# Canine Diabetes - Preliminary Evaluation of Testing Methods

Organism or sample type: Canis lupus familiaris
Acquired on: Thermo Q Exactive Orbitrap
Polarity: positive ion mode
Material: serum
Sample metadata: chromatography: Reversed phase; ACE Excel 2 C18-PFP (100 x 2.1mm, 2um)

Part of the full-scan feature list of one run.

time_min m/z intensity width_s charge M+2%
7.21 186.1848 1.9e5 3 - -
7.21 102.0082 1.1e5 4 - -
7.22 82.0222 4.4e5 48 - -
7.22 203.0910 1.5e5 3 - -
7.24 181.0831 3.8e5 3 - -
7.24 141.0907 3.4e5 4 - -
7.25 298.0048 3.4e5 3 - -
7.25 177.1131 8.6e4 5 - -
7.25 241.0136 7.6e4 3 - -
7.26 192.0685 3.7e5 3 - -
7.26 196.0963 1.5e5 3 - -
7.26 141.1019 1.2e5 5 - -
7.28 144.9819 6.6e5 20 1 47
7.28 102.0908 1.2e5 37 - -
7.28 159.0648 7.7e4 3 - -
7.29 158.1173 8.1e5 3 - -
7.31 244.1538 2.6e5 3 - -
7.32 305.1562 4.5e5 3 - -
7.32 283.1744 3.8e5 3 - -
7.32 90.5067 1.3e5 18 - -
7.32 90.5484 1.2e5 59 - -
7.32 88.5091 7.6e4 46 - -
7.34 192.1378 5.8e5 5 1 -
7.34 223.0936 1.6e5 4 - -
7.34 139.1228 9.8e4 4 - -
7.36 82.0221 4.4e5 13 - -
7.36 83.5169 1.6e5 9 - -
7.37 171.9926 5.5e5 328 - -
7.37 225.1092 2.1e5 14 1 -
7.37 222.1482 8.3e4 3 - -
7.38 236.1276 2.8e5 3 - -
7.41 367.1491 7.0e5 4 1 -
7.41 258.1694 4.4e5 3 - -
7.41 91.5237 1.8e5 219 - -
7.41 370.1678 9.1e4 2 - -
7.42 240.0318 6.3e5 3 - -
7.42 192.0686 3.5e5 3 - -
7.42 188.1277 2.7e5 3 - -
7.42 144.0807 2.2e5 4 1 -
7.42 90.5061 1.3e5 7 - -
7.42 210.1104 1.0e5 4 - -
7.43 79.0178 6.5e5 17 - -
7.43 184.0755 2.4e5 3 1 -
7.43 314.1801 1.8e5 2 - -
7.43 83.5169 1.7e5 5 - -
7.43 241.1538 1.2e5 3 - -
7.43 73.5317 1.0e5 65 - -
7.45 97.5144 3.3e5 238 - -
7.45 113.0959 1.3e5 4 - -
7.45 175.0337 9.7e4 5 - -
7.46 136.1119 2.9e5 3 - -
7.46 223.1070 2.8e5 3 - -
7.46 307.9770 2.6e5 2 - -
7.46 90.5050 1.5e5 43 - -
7.46 152.0703 1.4e5 3 - -
7.47 152.0360 7.7e5 3 - -
7.47 140.5281 2.8e5 3 - -
7.47 206.0444 1.9e5 3 - -
7.47 232.1175 1.3e5 2 - -
7.49 132.0808 1.5e5 7 - -
7.49 130.5088 1.4e5 68 - -
7.50 146.0598 8.0e5 3 1 -
7.50 83.5169 1.8e5 5 - -
7.50 179.0678 1.1e5 3 - -
7.51 229.1177 6.8e5 3 - -
7.51 281.1126 3.0e5 2 - -
7.51 131.1065 2.6e5 10 - -
7.51 194.1747 2.3e5 9 - -
7.51 117.0908 2.1e5 11 - -
7.51 166.1436 2.1e5 9 - -
7.51 102.0609 2.0e5 42 - -
7.51 170.0808 1.6e5 3 - -
7.51 180.0993 1.4e5 9 - -
7.51 123.5542 9.2e4 9 - -
7.53 344.2271 9.2e5 3 - -
7.53 197.1280 4.5e5 3 - -
7.53 243.1822 3.1e5 5 2 -
7.53 349.1825 2.8e5 3 - -
7.53 327.2001 1.9e5 3 - -
7.53 135.0620 1.6e5 8 - -
7.53 82.0192 8.3e4 11 - -
7.54 102.0076 2.1e5 13 - -
7.54 73.5316 9.8e4 3 - -
7.55 82.0221 4.9e5 12 - -
7.55 193.9732 1.1e5 59 - -
7.55 158.1174 1.0e5 11 - -
7.55 155.5045 7.8e4 22 - -
7.56 179.0725 3.8e5 3 - -
7.56 73.0648 2.3e5 11 - -
7.56 186.0184 1.5e5 80 - -
7.56 156.1016 1.2e5 3 - -
7.56 171.0649 1.1e5 3 - -
7.58 224.0912 3.0e5 3 - -
7.58 150.1204 1.4e5 9 - -
7.59 183.1125 3.8e5 3 - -
7.59 83.5169 1.7e5 5 - -
7.60 169.0855 1.7e5 3 - -
7.62 261.1219 4.5e5 5 - -
7.62 205.4047 3.1e5 3 - -
7.62 134.0929 3.0e5 3 - -
7.62 113.0354 2.4e5 5 - -
7.62 292.0671 1.9e5 3 - -
7.62 108.5363 1.6e5 5 - -
7.63 115.0532 7.8e5 3 - -
7.63 243.0529 7.7e5 3 - -
7.63 162.1097 6.6e5 3 - -
7.63 221.0923 6.3e5 4 - -
7.63 170.0602 6.1e5 3 - -
7.63 151.5440 6.0e5 3 - -
7.63 190.0842 5.5e5 3 - -
7.63 204.0893 3.6e5 3 - -
7.63 447.1321 3.5e5 3 - -
7.63 142.5390 3.4e5 3 - -
7.63 142.0649 3.4e5 3 - -
7.63 281.1126 3.1e5 3 - -
7.63 206.1768 3.0e5 4 - -
7.63 360.2008 3.0e5 3 - -
7.63 147.0663 2.7e5 2 - -
7.63 249.0600 2.7e5 3 - -
7.63 77.0381 2.6e5 3 - -
7.63 157.0758 2.4e5 3 - -
7.63 305.0208 1.6e5 4 - -
7.63 89.0378 1.2e5 2 - -
7.63 153.0538 9.3e4 3 - -
7.63 107.5172 7.8e4 5 - -
7.64 217.0962 7.8e5 2 - -
7.64 111.5407 7.6e5 5 - -
7.64 120.0443 3.2e5 4 - -
7.64 224.0689 2.7e5 4 - -
7.64 225.1513 1.9e5 5 - -
7.64 158.0595 1.7e5 3 - -
7.64 84.0575 1.3e5 5 - -
7.65 138.0546 3.3e5 3 - -
7.65 88.0232 2.5e5 40 - -
7.65 193.1429 1.7e5 7 - -
7.67 215.1248 3.3e5 8 - -
7.67 147.0306 1.6e5 140 - -
7.67 125.0595 1.1e5 26 - -
7.68 173.0298 5.1e5 188 - -
7.68 100.0289 3.6e5 185 - -
7.68 124.0756 2.6e5 3 - -
7.68 218.9838 1.0e5 51 - -
7.68 281.1353 8.1e4 2 - -
7.68 144.0434 7.8e4 3 - -
7.69 261.1226 5.5e5 3 - -
7.69 226.1044 2.8e5 4 - -
7.69 83.5169 1.7e5 4 - -
7.69 204.1228 1.3e5 4 - -
7.69 144.1017 1.2e5 3 - -
7.69 185.1283 1.1e5 4 - -
7.69 155.5283 9.6e4 3 - -
7.69 162.0549 7.7e4 3 - -
7.70 388.2531 6.8e5 3 - -
7.70 393.2085 1.6e5 3 - -
7.70 139.1115 9.7e4 3 - -
7.71 243.1823 4.6e5 5 2 -
7.71 151.0393 1.1e5 37 - -
7.73 296.1484 9.1e5 3 - -
7.73 73.5316 9.8e4 11 - -
7.74 111.1166 4.0e5 3 - -
7.74 174.1121 2.9e5 3 - -
7.74 251.1021 2.1e5 3 - -
7.74 83.0375 8.4e4 31 - -
7.75 129.0909 1.1e5 48 - -
7.77 226.1044 2.5e5 3 - -
7.77 77.9986 1.6e5 20 - -
7.77 227.1383 9.8e4 3 - -
7.77 289.1622 8.8e4 4 - -
7.77 204.1227 8.4e4 3 - -
7.77 145.0856 8.3e4 3 - -
7.77 88.5091 8.2e4 9 - -
7.77 267.1797 7.8e4 4 - -
7.78 253.1406 1.1e5 5 - -
7.79 102.0058 2.1e5 12 - -
7.81 158.0961 6.4e5 4 1 -
7.81 279.6854 7.5e4 4 - -
7.82 175.1074 3.5e5 3 - -
7.82 132.1017 3.2e5 3 - -
7.82 289.0521 2.4e5 4 - -
7.82 221.1693 1.6e5 10 - -
7.82 330.0785 1.5e5 4 - -
7.83 244.1538 2.5e5 3 - -
7.85 432.2797 5.5e5 2 - -
7.85 216.1013 2.4e5 3 1 -
7.85 141.0439 1.4e5 4 - -
7.85 114.0733 1.1e5 100 - -
7.85 437.2356 9.7e4 2 - -
7.86 97.9913 5.4e5 224 - -
7.86 267.1195 2.8e5 3 - -
7.86 83.5169 1.9e5 13 - -
7.86 337.0883 8.5e4 5 - -
7.86 227.1273 7.9e4 3 - -
7.87 209.0780 2.9e5 3 - -
7.87 168.5619 2.8e5 2 - -
7.87 169.0857 2.5e5 4 - -
7.87 204.0652 2.1e5 2 - -
7.87 160.0966 1.5e5 3 - -
7.87 204.1225 1.5e5 4 - -
7.87 183.1012 1.4e5 8 1 -
7.87 232.1536 1.1e5 3 - -
